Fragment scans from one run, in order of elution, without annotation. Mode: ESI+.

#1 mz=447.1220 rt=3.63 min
178.1347: 41
215.0517: 100
215.0635: 64
224.1725: 31
255.0825: 39
255.0964: 38
260.1713: 34
267.1007: 88
273.0899: 91
296.1531: 35
331.1485: 28
343.0962: 82
343.1114: 43
347.2659: 35
372.2024: 37
375.2678: 44
389.1064: 99
411.2902: 61

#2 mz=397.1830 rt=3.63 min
112.1129: 23
152.0020: 23
152.0709: 23
162.1111: 30
169.1068: 22
183.1460: 30
183.1548: 20
229.1537: 51
251.0835: 25
251.1317: 18
252.0352: 19
255.0129: 35
266.1221: 23
298.1397: 31
379.1915: 28
379.2104: 100
379.2245: 46
380.2078: 29

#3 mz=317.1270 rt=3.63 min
110.0630: 6
122.0831: 7
131.0549: 6
143.0483: 11
147.1281: 5
159.0514: 6
167.1496: 6
171.0450: 100
175.1273: 6
228.1057: 5
231.0110: 5
235.0704: 11
235.1111: 15
236.0847: 10
236.1273: 6
253.2065: 9
259.1289: 7
271.1444: 9

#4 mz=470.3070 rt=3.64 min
83.0866: 9
84.0962: 4
100.1120: 100
174.0858: 5
213.1966: 4
227.1781: 8
258.1095: 6
261.1328: 5
322.2470: 9
340.2661: 7
341.2413: 6
341.2626: 4
358.2725: 22
378.1375: 5
412.1892: 6
453.3371: 11
453.3520: 15
454.3221: 6

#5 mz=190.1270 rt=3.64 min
83.0866: 3
91.0536: 7
93.0566: 10
105.0692: 7
106.0787: 3
107.0844: 4
108.0832: 100
116.0521: 6
121.0656: 5
121.0805: 3
122.9799: 5
129.0669: 8
131.0911: 11
133.0808: 4
134.0894: 5
145.0568: 6
154.0242: 4
188.0796: 4

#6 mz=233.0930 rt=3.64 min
56.9694: 4
77.0422: 3
102.0581: 3
105.0745: 3
114.0978: 4
129.0777: 3
132.0452: 3
133.0272: 12
146.1011: 4
147.0999: 3
151.0843: 3
160.0412: 100
161.0378: 3
167.0938: 4
174.1269: 6
190.0584: 4
190.0910: 4
193.0298: 3

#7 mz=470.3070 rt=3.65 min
100.1127: 100
101.1127: 5
114.0921: 10
133.0922: 5
190.1108: 4
213.2074: 6
216.0624: 4
227.1763: 12
245.1893: 5
322.2431: 10
322.2683: 7
332.1295: 7
341.2615: 6
358.2727: 33
435.3355: 9
453.3428: 9
453.3741: 5
470.3136: 6

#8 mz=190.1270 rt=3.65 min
93.0590: 25
105.0680: 8
106.0700: 6
107.0665: 8
108.0732: 14
108.0821: 100
109.0838: 7
109.0920: 6
117.0561: 6
117.0757: 8
122.0926: 7
131.0482: 6
132.0812: 11
143.0688: 7
146.0952: 10
150.0558: 7
176.0643: 7
190.1303: 7

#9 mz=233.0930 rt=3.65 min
81.0773: 9
91.0556: 11
105.0779: 10
115.0506: 14
122.1043: 12
127.0537: 9
130.0250: 8
130.0314: 18
133.0378: 11
134.0652: 9
145.1067: 9
152.0665: 8
159.1192: 10
160.0391: 100
160.1099: 14
174.1261: 18
182.0950: 8
204.0700: 16

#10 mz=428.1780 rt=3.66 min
86.0959: 7
104.1074: 25
104.1153: 17
111.0425: 7
184.0741: 100
187.1481: 8
196.1058: 6
215.0595: 6
220.1320: 6
234.1916: 6
267.1729: 11
375.2616: 6
375.2715: 10
392.2569: 9
393.2515: 7
393.2814: 23
411.2864: 35
411.3313: 7

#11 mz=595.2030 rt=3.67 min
109.0646: 3
127.0348: 3
245.1014: 3
289.1403: 3
317.0901: 2
379.0880: 2
380.1417: 2
415.0544: 2
419.1893: 100
420.1923: 14
422.1257: 3
425.0830: 3
425.0987: 4
439.1043: 4
479.2399: 3
481.1107: 2
551.4941: 2
578.2508: 3

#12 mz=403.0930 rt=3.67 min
107.0527: 11
114.1059: 10
146.0301: 10
179.1090: 13
190.0858: 10
193.0868: 28
215.0544: 13
229.0654: 30
237.0213: 9
272.9424: 51
287.1134: 100
288.1226: 18
291.1889: 11
313.1277: 17
316.1370: 14
373.2686: 10
385.1126: 14
386.1560: 10

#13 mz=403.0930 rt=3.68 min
91.0555: 7
98.0963: 8
112.1126: 6
114.0904: 6
114.1042: 8
147.0508: 14
223.0289: 7
229.0647: 17
229.0749: 14
234.1497: 7
269.1638: 8
271.1144: 7
272.9440: 22
287.1117: 100
313.1299: 7
313.1611: 7
346.0785: 7
354.2075: 10

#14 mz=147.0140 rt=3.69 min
65.0354: 5
65.0394: 5
77.0347: 5
91.0542: 100
91.0624: 22
101.0356: 5
101.0409: 6
102.0433: 3
103.0592: 13
117.0586: 4
118.1051: 3
119.0513: 26
121.0568: 3
128.0552: 5
131.0448: 4
131.0559: 5
131.0774: 3
145.0751: 4

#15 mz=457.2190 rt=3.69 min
107.0474: 34
114.0964: 28
129.1105: 19
157.1083: 28
168.1123: 19
215.1378: 19
243.1353: 21
243.1450: 18
251.1089: 76
252.1134: 37
327.1996: 19
330.1515: 64
330.1679: 22
390.1777: 24
425.2139: 100
425.2310: 28
439.2541: 19
440.2276: 35

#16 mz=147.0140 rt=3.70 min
65.0337: 5
65.0421: 19
77.0360: 8
77.0401: 6
78.0506: 8
91.0526: 100
91.0602: 74
92.0584: 5
101.0402: 10
101.0476: 7
103.0525: 5
115.0545: 9
116.0706: 6
117.0691: 17
118.0690: 6
119.0509: 31
128.0582: 9
132.0394: 7

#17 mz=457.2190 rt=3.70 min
107.0505: 24
157.1124: 16
157.1222: 6
244.1315: 10
245.1438: 8
251.1111: 100
252.1117: 15
276.1299: 9
281.1079: 7
286.1548: 6
312.1500: 7
330.1534: 29
341.1001: 16
348.1701: 10
391.1740: 6
425.2211: 70
426.2229: 11
440.2370: 7

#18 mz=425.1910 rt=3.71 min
107.0508: 14
157.0499: 23
157.0667: 8
213.0437: 13
244.1324: 34
284.1352: 21
286.1523: 20
314.1524: 14
365.1873: 46
366.1653: 100
366.1811: 86
367.1660: 15
367.1833: 21
383.1972: 15
407.2478: 8
408.1918: 93
409.1986: 13
425.1857: 10

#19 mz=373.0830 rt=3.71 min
91.0587: 8
112.1133: 8
116.1065: 9
131.1196: 7
136.0822: 9
159.0663: 16
159.0783: 10
166.0942: 8
210.0458: 14
215.0461: 32
215.0582: 100
223.0634: 8
225.1512: 13
255.0958: 8
269.0513: 7
330.2416: 8
333.1108: 12
355.1622: 8

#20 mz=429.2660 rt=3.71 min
127.0991: 24
154.1297: 47
196.1063: 25
240.1573: 33
267.1714: 31
268.1467: 19
285.1919: 36
358.2279: 23
375.2780: 19
376.2519: 28
377.2657: 19
393.2736: 63
393.2898: 21
394.2710: 21
407.8745: 24
411.2907: 100
412.1852: 19
412.2345: 22

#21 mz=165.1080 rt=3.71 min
54.0343: 5
68.0446: 5
77.0426: 5
78.0438: 8
80.0519: 5
81.0461: 100
82.0558: 15
89.0443: 10
91.0556: 10
95.0606: 12
103.0603: 6
106.0689: 5
107.0812: 9
108.0721: 9
134.0656: 6
139.0493: 8
151.0187: 15
151.0251: 12

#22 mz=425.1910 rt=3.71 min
107.0478: 6
107.0551: 6
145.0674: 5
157.0503: 3
213.0497: 3
243.1482: 5
243.1615: 3
244.1376: 10
284.1367: 7
286.1562: 10
324.1227: 3
365.1875: 22
366.1709: 100
367.1743: 14
383.1930: 3
408.1915: 36
409.1932: 5
409.2122: 4

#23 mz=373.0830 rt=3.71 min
70.0647: 17
86.0970: 32
102.0548: 15
131.1199: 17
132.1060: 13
151.0825: 12
159.0679: 17
169.1341: 13
200.1028: 19
208.1386: 13
209.0962: 14
215.0536: 100
224.1466: 12
242.1445: 18
243.1345: 14
292.1275: 24
317.1886: 13
355.2323: 12

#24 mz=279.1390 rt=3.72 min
86.0919: 2
86.0993: 6
93.0681: 2
93.0726: 2
103.0562: 7
104.0551: 1
120.0811: 100
121.0845: 4
121.0985: 2
156.0278: 2
173.0473: 2
173.0576: 4
179.0455: 3
197.0606: 1
201.0469: 88
202.0477: 6
277.1650: 2
279.1414: 1

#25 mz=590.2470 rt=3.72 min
57.0380: 11
85.0286: 9
97.0249: 14
97.0301: 10
109.0276: 11
127.0404: 15
133.0527: 20
141.0176: 26
145.0507: 100
159.0315: 25
163.0585: 75
177.0464: 20
213.1255: 8
285.0729: 10
321.0819: 15
339.0941: 12
498.2818: 8
590.2386: 18

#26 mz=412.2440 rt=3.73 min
126.0982: 34
130.0474: 47
166.1206: 37
197.0570: 30
206.0651: 30
239.0694: 56
241.0873: 39
247.1579: 46
250.1511: 37
253.1530: 35
257.0760: 37
270.1566: 30
301.2018: 31
376.2620: 29
377.2619: 30
377.2812: 100
394.2764: 62
395.2918: 31

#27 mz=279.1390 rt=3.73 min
77.0377: 2
86.0972: 3
103.0560: 11
103.0646: 2
120.0809: 69
121.0821: 5
121.0886: 4
136.0741: 2
152.0672: 2
173.0484: 3
173.0626: 3
179.0552: 3
192.0986: 2
194.0842: 2
197.0640: 3
201.0474: 100
202.0534: 14
261.1706: 5

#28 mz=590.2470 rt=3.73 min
97.0281: 12
127.0380: 15
133.0532: 13
141.0172: 62
145.0509: 100
145.0578: 25
159.0239: 11
159.0354: 13
163.0611: 74
177.0494: 11
199.1047: 11
232.1942: 11
283.1140: 10
321.0830: 53
389.1716: 13
485.1466: 13
511.2543: 12
573.3212: 13

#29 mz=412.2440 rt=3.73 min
96.0511: 28
107.0921: 30
115.0962: 29
129.1067: 40
135.0884: 39
155.0929: 28
184.1335: 27
201.1672: 44
227.1745: 31
239.0675: 37
241.0802: 31
241.0882: 68
301.1891: 33
360.2586: 29
376.2841: 27
377.2863: 100
395.0468: 28
395.1768: 51

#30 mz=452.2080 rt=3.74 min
100.0543: 15
104.1081: 13
176.0805: 18
178.1274: 19
232.1502: 11
241.0399: 16
252.2011: 92
252.2155: 33
253.2089: 11
285.1266: 12
295.1520: 11
352.2212: 100
353.2265: 13
391.1420: 13
408.2492: 18
409.2427: 14
434.2390: 12
452.2084: 19

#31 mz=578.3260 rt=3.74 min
71.0489: 55
89.0576: 63
101.0612: 56
111.0460: 68
112.1123: 77
133.0846: 100
147.0744: 69
155.0698: 62
177.0557: 54
243.1274: 62
244.1569: 54
259.1499: 66
287.1419: 76
327.2235: 89
406.6600: 56
454.1998: 85
455.2482: 59
533.1642: 62

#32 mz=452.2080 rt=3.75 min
99.0463: 12
117.1180: 13
128.1104: 15
184.0703: 17
184.0939: 15
212.1369: 18
221.0464: 15
241.1028: 23
243.1101: 14
252.2008: 19
252.2113: 19
288.1585: 12
312.0740: 12
336.2458: 13
352.2293: 100
408.2495: 39
434.2208: 14
435.1965: 15

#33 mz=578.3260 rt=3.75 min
127.0382: 25
133.0890: 100
155.0747: 28
313.0746: 22
345.2739: 23
359.1179: 18
372.2210: 23
381.3135: 18
386.1511: 21
394.1286: 18
415.1005: 19
420.2356: 32
441.1164: 21
448.2650: 23
452.2080: 36
543.2585: 27
561.3123: 37
571.2249: 18

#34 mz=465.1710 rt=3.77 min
81.0714: 7
93.0795: 10
100.0807: 7
102.0641: 14
140.0785: 13
206.1308: 7
211.0476: 7
273.0753: 7
337.1325: 14
349.1837: 7
379.0233: 8
391.2386: 8
407.1878: 100
422.1871: 9
430.2831: 7
437.2499: 8
447.2644: 9
448.3062: 12

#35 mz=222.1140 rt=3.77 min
79.0543: 12
92.0522: 21
106.0178: 10
107.0697: 13
109.1060: 16
119.0105: 9
128.0455: 12
144.0558: 11
147.0075: 100
147.0159: 31
162.0382: 15
163.0435: 13
176.1389: 10
176.1489: 15
192.1355: 10
194.0904: 10
204.1423: 44
205.1443: 10

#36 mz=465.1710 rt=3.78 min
183.1603: 9
191.1041: 8
214.1302: 11
266.1947: 10
273.1041: 8
292.1617: 9
306.1620: 11
317.0229: 8
338.2198: 12
354.1998: 10
373.4154: 10
383.1591: 16
394.2042: 10
407.1862: 100
407.2005: 57
408.1930: 13
421.2558: 10
448.2949: 18

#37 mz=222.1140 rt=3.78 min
81.0723: 8
93.0368: 4
96.9702: 6
108.0837: 8
119.0084: 6
120.0651: 5
120.0829: 5
123.0468: 10
123.0805: 6
123.1021: 5
124.0950: 7
135.0513: 9
146.0607: 5
147.0084: 100
148.0469: 5
200.1100: 5
204.1420: 6
204.1531: 6

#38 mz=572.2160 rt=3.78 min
126.0576: 12
129.1052: 14
173.1388: 10
232.1448: 9
262.1823: 9
287.1138: 14
317.2072: 13
366.0750: 11
374.1458: 11
389.2037: 9
392.1710: 10
424.1346: 9
438.0778: 11
523.1091: 19
536.2067: 11
545.9745: 9
554.2296: 100
555.2278: 10

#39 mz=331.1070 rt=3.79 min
86.0981: 32
116.0373: 37
134.0468: 22
134.0603: 17
151.0715: 17
157.0846: 31
173.1232: 30
173.1298: 53
193.0891: 17
215.0566: 40
215.1266: 40
216.1254: 18
227.0843: 32
227.0930: 54
249.0969: 19
249.1345: 18
250.1132: 20
273.0953: 100

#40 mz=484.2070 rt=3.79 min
88.0427: 13
104.1074: 48
110.0656: 20
112.0851: 13
112.1141: 29
114.0917: 13
131.0866: 12
182.1555: 21
184.0718: 100
184.0804: 33
273.1105: 15
355.2331: 22
372.4575: 29
413.1721: 16
424.3130: 14
450.1645: 13
473.0293: 13
484.2021: 35

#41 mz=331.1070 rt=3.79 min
86.0961: 32
88.0424: 36
125.0207: 30
151.0816: 47
168.1388: 42
169.0696: 28
173.1324: 39
215.0459: 36
215.0574: 31
215.1183: 33
215.1329: 63
227.0833: 49
227.0938: 86
249.0910: 47
250.1066: 85
273.0947: 100
273.1844: 42
286.1956: 45

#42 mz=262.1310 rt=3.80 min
79.0543: 19
81.0691: 12
98.9830: 13
104.1053: 82
104.1136: 24
106.9968: 16
107.0726: 20
121.1038: 18
124.9981: 42
125.0048: 24
158.0653: 12
166.1191: 21
180.1001: 41
184.0769: 100
187.0986: 19
192.1182: 13
207.0839: 13
244.1709: 22

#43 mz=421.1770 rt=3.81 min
112.1145: 67
141.0679: 63
235.1224: 67
242.1742: 74
243.1203: 78
249.0617: 81
264.0626: 65
281.0772: 78
298.1341: 63
307.0948: 71
309.1125: 71
310.2451: 74
334.1638: 69
339.1568: 62
340.1270: 90
403.1548: 100
403.2391: 59
404.2079: 65

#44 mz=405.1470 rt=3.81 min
84.0873: 26
112.1157: 27
116.1069: 43
176.1160: 30
182.0616: 23
197.1385: 30
212.0791: 23
245.1632: 24
249.0954: 24
254.1166: 35
261.1347: 34
275.1280: 28
311.1170: 38
343.1666: 31
343.1844: 100
347.1532: 26
387.2122: 34
387.2259: 31

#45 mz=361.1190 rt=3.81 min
70.0664: 21
112.1128: 11
120.0848: 13
121.0996: 9
173.0812: 9
211.0687: 19
215.1357: 18
217.1297: 14
227.1070: 10
231.0861: 11
241.1406: 16
241.1568: 18
245.0992: 14
260.8470: 12
261.1204: 10
303.1431: 100
315.1617: 10
317.2011: 11

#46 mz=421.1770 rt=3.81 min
116.1148: 59
120.0904: 100
161.1015: 55
162.1212: 49
179.0808: 47
216.0029: 49
241.1179: 40
243.1315: 52
245.1082: 72
278.0737: 53
284.1289: 58
290.1417: 39
311.1651: 44
314.1401: 61
325.1505: 60
330.1848: 46
363.1707: 53
404.1443: 39

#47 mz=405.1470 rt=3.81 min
125.0710: 13
140.1295: 16
153.0907: 15
160.1116: 21
178.0882: 13
207.0630: 16
209.0818: 13
209.1382: 13
231.0932: 22
235.1664: 14
306.1402: 17
323.1823: 15
343.1711: 100
343.1886: 14
343.2079: 14
353.0107: 14
387.1704: 23
387.2214: 20

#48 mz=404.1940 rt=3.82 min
98.0610: 20
112.1174: 38
115.0848: 28
126.0555: 64
149.0240: 24
167.0804: 22
249.1482: 48
275.1075: 21
308.1885: 22
343.1771: 36
368.2088: 76
386.2111: 100
386.2256: 72
386.2500: 28
387.1838: 26
387.2108: 20
387.2282: 44
387.2530: 24

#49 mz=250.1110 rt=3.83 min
69.0434: 11
81.0708: 9
107.0904: 10
108.0474: 29
115.0533: 10
121.0980: 20
122.0604: 100
123.0709: 15
133.0271: 23
150.0562: 31
150.0643: 24
151.0779: 11
151.0896: 11
160.0398: 18
168.1129: 14
192.1726: 11
202.1417: 10
233.1703: 35

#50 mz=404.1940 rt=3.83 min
126.0562: 25
127.0606: 16
144.0668: 15
149.0341: 14
208.1342: 45
239.0863: 15
244.1609: 20
275.1111: 53
275.1248: 18
316.1672: 14
322.1266: 22
343.1701: 14
368.2071: 74
368.2366: 33
386.2193: 100
387.2030: 24
387.2178: 20
404.1965: 31

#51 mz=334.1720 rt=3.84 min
110.0668: 6
112.1105: 6
123.1228: 9
127.0852: 5
136.0590: 6
167.0943: 6
173.1057: 7
185.0714: 7
206.1195: 7
224.1015: 5
234.1126: 7
235.1186: 7
252.1248: 100
252.1613: 7
253.1182: 9
253.1345: 8
276.1698: 5
334.1733: 6

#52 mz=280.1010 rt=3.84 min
121.0322: 20
146.1049: 22
149.0240: 73
175.0425: 24
188.1485: 20
192.1416: 67
201.0471: 57
201.0582: 21
202.0506: 100
214.0860: 37
215.0951: 30
220.1049: 24
226.0854: 76
226.0961: 38
235.1742: 22
244.1140: 23
263.1840: 21
280.0974: 94

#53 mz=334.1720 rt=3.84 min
134.1006: 21
136.0570: 19
145.0659: 24
170.1008: 29
184.1332: 17
189.0766: 25
219.1024: 19
225.0558: 20
229.1254: 23
234.1095: 37
234.1175: 20
247.0885: 17
252.1247: 100
252.1426: 24
253.1258: 21
253.1453: 16
275.1907: 32
291.0714: 17

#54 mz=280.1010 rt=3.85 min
108.0449: 16
118.0638: 15
124.1179: 14
141.0721: 14
146.0696: 18
149.0257: 54
192.1373: 18
196.9820: 14
201.0473: 55
202.0539: 100
203.0611: 14
213.0746: 14
226.0872: 54
234.1822: 20
244.1720: 14
262.1269: 17
263.1874: 17
280.0987: 49

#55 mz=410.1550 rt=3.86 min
97.0293: 19
108.0462: 18
126.0582: 51
144.0659: 18
149.0226: 27
149.0299: 17
171.0858: 14
208.1327: 26
209.1346: 15
226.1460: 17
244.1596: 59
340.2311: 14
374.1622: 71
375.1607: 19
375.2613: 13
392.1711: 100
393.1800: 24
393.2758: 21

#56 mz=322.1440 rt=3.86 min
81.0399: 14
95.0611: 12
98.0745: 25
105.0733: 17
112.1125: 100
113.1214: 22
127.0733: 11
135.0834: 13
137.0971: 12
147.1198: 16
147.1315: 16
149.0236: 59
171.1222: 19
195.0675: 13
222.1024: 15
222.1501: 24
230.1185: 11
240.1662: 12

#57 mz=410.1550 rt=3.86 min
108.0469: 12
126.0553: 60
144.0641: 24
149.0246: 37
208.1321: 33
226.1415: 17
244.1482: 16
244.1624: 26
340.2224: 15
358.2462: 15
374.1469: 21
374.1627: 37
375.1612: 15
375.2683: 17
392.1711: 100
393.1703: 20
393.1882: 23
393.2743: 18

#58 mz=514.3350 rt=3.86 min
83.0869: 6
100.1140: 100
101.1136: 15
133.0845: 8
154.0981: 7
177.1162: 12
213.1146: 5
221.1451: 5
231.0992: 14
258.0767: 8
317.2339: 9
353.1012: 7
393.7332: 6
406.1809: 7
415.2594: 14
421.6620: 6
490.3088: 7
497.1386: 12

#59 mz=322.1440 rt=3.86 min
84.0821: 7
98.0743: 33
109.0784: 10
112.1122: 100
123.1206: 7
124.1120: 10
147.1132: 14
149.0240: 27
149.0297: 14
150.0249: 9
194.1526: 9
206.1307: 9
207.0660: 9
222.1488: 14
264.8709: 8
304.1609: 12
304.1931: 21
306.1693: 8

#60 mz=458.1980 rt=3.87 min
85.0271: 19
85.0352: 39
95.0126: 6
97.0267: 21
114.0911: 12
127.0366: 20
127.0436: 12
141.0177: 98
141.0245: 34
145.0520: 100
159.0301: 19
163.0574: 12
177.0437: 11
200.1235: 7
225.0679: 6
374.2550: 6
377.1385: 7
414.1680: 8

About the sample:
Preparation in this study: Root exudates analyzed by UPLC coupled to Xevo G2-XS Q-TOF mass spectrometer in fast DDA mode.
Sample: run type: pooled QC
Dataset: CoverCrop RootExudates LCMS/MS DDA
Tags: cover crops
